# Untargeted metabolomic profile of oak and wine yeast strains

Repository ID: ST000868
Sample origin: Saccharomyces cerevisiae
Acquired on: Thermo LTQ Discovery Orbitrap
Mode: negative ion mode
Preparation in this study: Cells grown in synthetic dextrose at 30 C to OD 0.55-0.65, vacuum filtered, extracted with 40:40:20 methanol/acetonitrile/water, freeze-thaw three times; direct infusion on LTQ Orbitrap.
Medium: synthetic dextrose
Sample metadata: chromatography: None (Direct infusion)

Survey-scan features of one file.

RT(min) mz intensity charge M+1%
0.59 163.924 1.0e5 - -
0.59 72.851 7.3e4 - -
0.59 308.198 3.1e4 - -
0.59 72.897 2.9e4 - -
0.59 656.029 2.1e5 - -
0.59 655.260 1.4e5 - -
0.59 163.945 7.0e4 - -
0.59 164.005 5.7e4 - -
0.59 326.600 4.6e4 - -
0.60 72.867 6.0e4 - -
0.61 655.638 3.4e5 - -
0.61 655.820 3.4e5 - -
0.61 163.959 8.4e4 - -
0.61 72.890 3.6e4 - -
0.61 93.035 3.5e4 - -
0.61 72.898 2.4e4 - -
0.62 655.556 3.4e5 - -
0.62 326.570 2.2e5 - -
0.62 654.858 3.5e4 - -
0.62 236.056 3.3e4 - -
0.63 655.710 2.3e5 - -
0.63 163.890 8.5e4 - -
0.63 163.893 1.0e5 - -
0.63 164.030 3.0e4 - -
0.64 163.931 8.2e4 - -
0.64 81.643 2.2e4 - -
0.65 326.580 1.6e5 - -
0.66 72.891 3.6e4 - -
0.67 655.464 4.3e5 3 84
0.67 655.590 3.7e5 3 101
0.67 655.278 2.1e5 - -
0.67 163.825 4.8e4 - -
0.67 485.851 4.6e4 - -
0.68 159.006 3.8e4 - -
0.68 94.981 2.8e4 - -
0.68 163.917 8.3e4 - -
0.70 655.251 3.5e5 - -
0.70 163.812 6.9e4 - -
0.70 654.747 4.7e4 - -
0.70 163.808 4.1e4 - -
0.71 655.310 2.3e5 - -
0.71 655.050 1.0e5 - -
0.72 655.401 3.9e5 - -
0.72 655.375 3.4e5 - -
0.72 655.140 1.4e5 1 57
0.72 163.835 8.3e4 - -
0.72 117.041 2.8e4 - -
0.72 81.640 2.5e4 - -
